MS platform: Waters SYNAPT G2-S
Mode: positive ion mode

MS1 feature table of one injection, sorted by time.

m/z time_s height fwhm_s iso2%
776.471 777 2.5e2 2 -
329.319 777 2.4e2 3 -
722.510 777 5.0e2 2 -
941.708 777 4.9e2 9 -
647.344 777 3.9e2 7 -
585.475 777 3.2e2 5 -
545.413 777 2.3e2 2 -
354.281 777 2.2e2 2 -
449.379 778 4.0e2 7 -
177.111 778 2.6e2 2 -
241.236 778 2.5e2 1 -
797.627 778 3.7e2 7 -
512.422 778 2.9e2 3 -
985.733 778 2.7e2 3 -
820.507 778 2.5e2 2 -
732.448 778 4.8e2 1 -
327.234 778 3.2e2 5 -
935.736 778 2.6e2 3 -
282.281 778 2.5e2 3 -
204.087 778 2.3e2 2 -
760.579 779 4.2e2 1 -
551.504 779 3.2e2 4 -
928.733 779 3.0e2 3 -
733.554 779 2.7e2 4 -
938.754 779 2.6e2 3 -
957.695 779 2.8e2 5 -
383.312 779 2.2e2 2 -
813.583 779 2.2e2 2 -
617.514 779 4.1e2 4 -
634.452 779 3.9e2 5 -
926.693 779 3.7e2 6 -
367.337 779 3.5e2 5 -
597.331 779 3.4e2 7 -
591.493 779 3.3e2 3 -
783.574 779 3.0e2 2 -
239.150 779 3.0e2 2 -
413.264 779 2.7e2 3 -
777.573 779 2.7e2 3 -
324.325 779 2.6e2 5 -
429.320 779 2.6e2 2 -
554.461 779 2.5e2 2 -
501.380 779 2.4e2 6 -
510.435 779 2.3e2 3 -
761.588 779 4.9e2 3 -
885.717 779 4.2e2 2 -
407.339 779 3.7e2 2 -
927.731 779 3.5e2 11 -
815.566 779 3.1e2 4 -
929.701 779 2.6e2 3 -
945.715 779 2.6e2 8 -
689.422 779 2.4e2 2 -
887.731 779 2.4e2 3 -
941.692 780 4.1e2 3 -
339.290 780 3.4e2 2 -
668.618 780 3.4e2 1 -
658.512 780 2.9e2 6 -
884.703 780 2.7e2 8 -
939.680 780 2.6e2 2 -
393.307 780 4.4e2 3 -
474.401 780 3.6e2 16 -
946.787 780 3.2e2 6 -
689.517 780 2.7e2 2 -
703.546 780 2.5e2 4 -
605.607 780 2.5e2 12 -
603.529 780 2.3e2 7 -
399.326 780 3.5e2 2 -
899.671 780 3.0e2 3 -
354.286 780 2.8e2 2 -
361.366 780 2.7e2 2 -
304.301 780 2.6e2 6 -
956.697 780 2.5e2 5 -
628.505 780 3.8e2 3 -
419.315 780 2.9e2 5 -
985.714 780 2.3e2 2 -
903.724 780 2.3e2 3 -
702.535 780 2.2e2 1 -
1131.789 780 2.2e2 2 -
835.637 780 2.1e2 1 -
818.588 780 2.1e2 6 -
283.260 780 4.7e2 2 -
672.525 780 4.1e2 9 -
798.629 780 3.5e2 6 -
140.002 780 2.9e2 7 -
608.576 780 2.7e2 2 -
716.551 781 4.6e2 5 -
337.273 781 3.8e2 16 -
721.500 781 3.6e2 2 -
284.298 781 3.1e2 2 -
908.691 781 2.5e2 2 -
839.601 781 2.2e2 2 -
771.607 781 3.4e2 4 -
458.349 781 3.3e2 9 -
407.334 781 3.3e2 1 -
803.596 781 2.7e2 5 -
889.581 781 2.5e2 1 -
785.583 781 2.4e2 2 -
955.750 781 4.6e2 2 -
556.437 781 4.3e2 2 -
688.421 781 4.0e2 4 -
799.573 781 4.0e2 4 -
